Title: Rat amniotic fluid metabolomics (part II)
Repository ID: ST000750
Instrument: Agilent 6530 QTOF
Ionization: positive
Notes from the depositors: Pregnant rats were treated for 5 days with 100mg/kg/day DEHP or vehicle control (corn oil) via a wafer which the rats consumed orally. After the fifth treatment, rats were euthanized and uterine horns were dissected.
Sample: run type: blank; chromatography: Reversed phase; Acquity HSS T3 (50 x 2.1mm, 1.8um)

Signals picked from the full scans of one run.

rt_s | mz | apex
1443 | 409.753 | 5.0e4
1444 | 756.554 | 1.3e5
1444 | 778.536 | 7.1e4
1445 | 397.754 | 5.0e4
1445 | 828.552 | 1.0e5
1445 | 422.762 | 6.6e4
1446 | 806.569 | 1.8e5
1446 | 706.541 | 5.5e4
1446 | 728.522 | 2.9e4
1446 | 766.537 | 3.3e4
1447 | 744.554 | 6.6e4
1448 | 782.569 | 5.2e5
1448 | 410.762 | 1.3e5
1448 | 801.540 | 4.2e4
1448 | 804.552 | 2.1e5
1449 | 729.591 | 2.1e5
1449 | 775.050 | 3.5e4
1450 | 751.572 | 8.6e4
1450 | 384.272 | 8.4e4
1451 | 125.986 | 2.1e5
1451 | 84.960 | 7.3e4
1451 | 143.959 | 4.6e4
1451 | 184.986 | 4.4e4
1452 | 754.537 | 1.6e5
1452 | 385.755 | 1.0e5
1453 | 732.555 | 2.3e5
1454 | 705.590 | 6.7e4
1455 | 806.570 | 8.7e5
1455 | 825.541 | 6.1e4
1456 | 828.552 | 2.3e5
1456 | 422.762 | 1.2e5
1456 | 717.592 | 3.2e4
1457 | 813.543 | 3.5e4
1457 | 410.763 | 7.9e4
1458 | 804.553 | 1.7e5
1458 | 801.542 | 4.5e4
1458 | 782.571 | 9.9e5
1464 | 758.571 | 1.1e6
1465 | 777.541 | 4.8e4
1465 | 780.553 | 1.8e5
1466 | 398.763 | 7.7e4
1466 | 802.548 | 4.0e4
1467 | 808.586 | 4.9e5
1467 | 830.567 | 1.3e5
1467 | 423.770 | 7.1e4
1468 | 125.987 | 8.1e4
1468 | 84.960 | 2.9e4
1468 | 746.570 | 3.0e4
1471 | 411.770 | 9.3e4
1471 | 803.556 | 5.3e4
1472 | 796.584 | 3.3e4
1472 | 784.586 | 1.2e6
1472 | 806.568 | 2.0e5
1473 | 369.353 | 7.8e4
1473 | 731.607 | 9.4e4
1476 | 766.575 | 1.9e5
1477 | 724.529 | 3.5e4
1477 | 724.525 | 3.1e4
1477 | 788.557 | 3.1e4
1478 | 796.583 | 6.0e4
1479 | 734.571 | 1.4e5
1480 | 742.576 | 1.4e5
1480 | 756.553 | 5.4e4
1480 | 386.762 | 3.0e4
1480 | 764.557 | 5.5e4
1480 | 390.765 | 3.1e4
1481 | 772.585 | 1.2e5
1481 | 794.571 | 6.6e4
1481 | 405.770 | 3.7e4
1482 | 84.960 | 6.6e4
1482 | 143.959 | 3.4e4
1482 | 184.986 | 3.2e4
1482 | 125.987 | 1.9e5
1483 | 810.601 | 1.3e5
1483 | 832.583 | 6.4e4
1483 | 424.777 | 4.1e4
1483 | 790.573 | 9.3e4
1483 | 792.587 | 6.2e4
1484 | 768.592 | 2.3e5
1484 | 403.773 | 5.1e4
1484 | 750.545 | 3.1e4
1485 | 757.623 | 6.9e4
1486 | 744.590 | 3.0e4
1488 | 760.586 | 1.1e6
1489 | 779.557 | 6.7e4
1490 | 782.568 | 2.4e5
1490 | 399.770 | 1.2e5
1492 | 794.605 | 1.8e5
1493 | 834.600 | 2.9e5
1493 | 816.582 | 7.8e4
1493 | 416.780 | 3.5e4
1493 | 856.583 | 1.1e5
1493 | 436.777 | 6.0e4
1494 | 125.986 | 1.7e5
1494 | 84.960 | 5.7e4
1495 | 412.777 | 4.4e4
1496 | 770.604 | 3.7e4
1496 | 424.778 | 7.1e4
1497 | 832.584 | 1.6e5
1497 | 829.571 | 3.4e4
1498 | 810.602 | 8.9e5
1504 | 786.601 | 1.1e6
1505 | 805.572 | 7.5e4
1505 | 808.583 | 2.6e5
1506 | 412.778 | 1.4e5
1507 | 836.616 | 1.0e5
1508 | 858.597 | 5.9e4
1508 | 437.785 | 3.5e4
1509 | 744.588 | 3.2e4
1510 | 774.598 | 3.4e4
1511 | 796.597 | 4.3e4
1513 | 818.599 | 3.2e4
1514 | 663.497 | 4.7e4
1515 | 768.588 | 3.9e4
1517 | 425.786 | 1.3e5
1517 | 746.606 | 5.1e4
1518 | 834.599 | 2.3e5
1518 | 831.588 | 4.8e4
1518 | 812.618 | 5.2e5
1520 | 836.610 | 6.2e4
1520 | 794.604 | 3.7e4
1521 | 752.559 | 5.5e4
1522 | 759.637 | 9.8e4
1523 | 781.618 | 6.4e4
1523 | 399.296 | 4.5e4
1525 | 762.601 | 3.0e4
1526 | 784.583 | 4.3e4
1526 | 792.587 | 3.9e4
1528 | 589.480 | 6.4e4
1528 | 807.631 | 1.0e5
1528 | 822.609 | 2.9e4
1531 | 818.602 | 1.2e5
1532 | 796.619 | 9.5e4
1532 | 417.787 | 4.0e4
1533 | 412.303 | 7.2e4
1534 | 785.653 | 1.8e5
1535 | 806.106 | 3.3e4
1536 | 788.618 | 3.8e5
1536 | 810.599 | 2.1e5
1536 | 808.090 | 4.2e4
1537 | 413.786 | 1.2e5
1537 | 838.631 | 3.6e4
1541 | 811.663 | 2.5e5
1541 | 425.311 | 1.1e5
1541 | 830.637 | 3.0e4
1543 | 833.650 | 2.0e5
1544 | 844.617 | 2.8e4
1547 | 615.496 | 7.1e5
1551 | 795.634 | 4.1e4
1552 | 836.613 | 9.3e4
1552 | 814.631 | 3.7e4
1554 | 665.512 | 1.3e5
1556 | 821.646 | 5.2e4
1560 | 636.557 | 3.3e4
1560 | 329.243 | 2.9e4
1561 | 641.513 | 1.3e6
1561 | 601.520 | 3.3e4
1566 | 799.667 | 4.9e4
1566 | 821.650 | 1.0e5
1567 | 419.311 | 3.8e4
1573 | 629.512 | 3.0e4
1577 | 591.496 | 1.9e5
1580 | 809.649 | 1.5e5
1580 | 787.667 | 6.2e4
1581 | 413.311 | 4.6e4
1588 | 813.682 | 1.8e5
1588 | 832.652 | 3.0e4
1588 | 426.318 | 1.0e5
1590 | 835.665 | 2.6e5
1594 | 617.512 | 9.3e5
1594 | 577.520 | 3.5e4
1603 | 835.666 | 1.9e5
1603 | 813.684 | 7.2e4
1603 | 426.319 | 5.6e4
1612 | 643.528 | 8.1e5
1637 | 669.545 | 3.2e4
1651 | 670.610 | 4.0e4
1665 | 619.527 | 5.6e4
1672 | 670.612 | 5.2e4
1688 | 645.544 | 1.7e5
